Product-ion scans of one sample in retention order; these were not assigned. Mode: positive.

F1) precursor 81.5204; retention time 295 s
79.0168=100.0

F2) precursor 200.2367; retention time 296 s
91.0716=3.2,97.0621=3.0,97.0993=2.9,101.0631=4.2,109.0667=3.7,109.1000=3.0,111.0796=2.8,113.0580=2.9,119.0656=4.8,155.0185=11.9,156.0211=3.0,159.0806=3.2,163.0775=3.0,165.0920=3.6,167.0726=2.8,169.0573=3.3,173.1219=3.0,181.0775=3.4,181.9775=3.1,189.0969=3.0,198.0365=3.4,200.2370=100.0

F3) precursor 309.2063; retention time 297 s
95.0531=57.5,99.0486=60.8,121.1046=42.5,125.0931=46.4,133.1036=39.9,135.0838=43.1,143.1081=41.8,162.0737=40.5,163.1182=43.8,176.1143=44.4,179.1111=58.8,197.1086=40.5,227.0664=50.3,242.1136=43.8,251.1241=41.8,273.1827=71.2,289.1478=41.8,289.1737=39.9,291.1550=64.7,291.1925=100.0,293.2128=81.1,309.2101=96.1

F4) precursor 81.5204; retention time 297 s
79.0182=100.0

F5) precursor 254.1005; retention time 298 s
105.0351=58.6,114.0963=43.6,125.0620=32.4,129.0532=31.3,130.9984=35.2,163.0769=63.7,172.0968=78.8,173.1011=56.4,177.0999=33.0,189.1681=36.9,193.1567=32.4,194.1804=35.2,198.0925=37.4,206.0936=30.2,211.0668=30.2,214.1193=41.3,219.0377=29.1,219.1466=29.6,228.1283=34.1,239.1304=53.1,239.1421=34.1,254.0989=100.0

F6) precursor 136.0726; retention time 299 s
119.0483=26.2,133.9641=19.4,136.0751=100.0

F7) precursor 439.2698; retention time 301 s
85.0297=23.6,95.0880=20.3,125.0966=29.2,134.0746=20.3,135.0806=31.2,136.0780=21.6,147.1184=25.6,165.1304=35.1,227.0634=23.6,240.1040=21.3,253.1510=20.3,262.0890=24.3,278.1944=21.6,281.2499=21.3,285.1343=21.0,342.0744=22.6,403.1517=23.6,403.2435=33.8,417.2001=20.7,418.1671=21.6,419.3266=24.9,439.2701=100.0

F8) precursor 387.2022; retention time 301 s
91.0526=63.2,97.0680=36.8,123.0755=38.0,126.1025=41.1,147.1168=100.0,148.1198=51.5,173.1027=38.0,180.0090=41.7,199.1552=52.1,211.1217=38.0,215.0837=41.7,231.1229=42.3,245.1736=46.6,247.2242=39.9,251.0998=38.0,302.6758=36.8,311.2235=37.4,328.0781=48.5,345.6579=38.0,348.2020=36.8,370.2086=47.9,387.2006=45.4

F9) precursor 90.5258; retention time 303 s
79.0164=46.8,88.0211=100.0,88.6048=30.6,90.5259=35.5

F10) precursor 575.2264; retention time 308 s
175.0921=14.6,217.1936=15.4,230.2506=50.3,231.2542=17.3,231.2861=14.2,243.1077=20.2,245.1953=15.6,261.1134=35.1,262.1164=15.6,301.1846=15.7,335.1884=22.6,336.8324=14.4,337.1051=100.0,338.1068=77.3,353.1387=14.2,365.1400=28.6,366.1388=23.0,367.1436=18.8,386.2586=13.4,387.2056=13.6,503.5488=16.1,557.3388=17.1

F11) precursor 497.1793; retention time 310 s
107.0885=4.2,109.1039=4.2,117.0737=5.3,163.0774=6.5,201.1118=4.7,205.1639=4.6,229.1621=5.0,230.2477=9.9,233.0798=13.4,251.1931=5.0,261.1092=25.2,261.1385=4.2,265.1456=5.0,268.1649=5.8,287.0676=4.8,340.2194=4.2,359.1716=4.8,360.2312=4.2,405.2736=4.8,434.0278=4.4,494.3185=5.6,497.1782=100.0

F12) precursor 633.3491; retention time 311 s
121.1113=42.5,165.0918=42.5,171.1027=78.4,173.1191=71.2,212.0670=41.8,227.1265=73.2,269.1425=71.2,307.1433=41.8,314.6981=43.8,333.2027=46.4,337.1036=86.3,384.2523=45.1,397.2105=45.8,415.2405=70.6,416.2284=66.7,445.2433=94.1,446.2294=44.4,462.2658=41.8,551.3336=49.7,569.3226=51.0,630.3951=43.8,633.3398=100.0

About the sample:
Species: Homo sapiens
Mass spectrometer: maXis (Bruker Daltonics maXis series)
Preparation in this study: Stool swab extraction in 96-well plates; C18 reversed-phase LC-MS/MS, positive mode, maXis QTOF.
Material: human stool
Project: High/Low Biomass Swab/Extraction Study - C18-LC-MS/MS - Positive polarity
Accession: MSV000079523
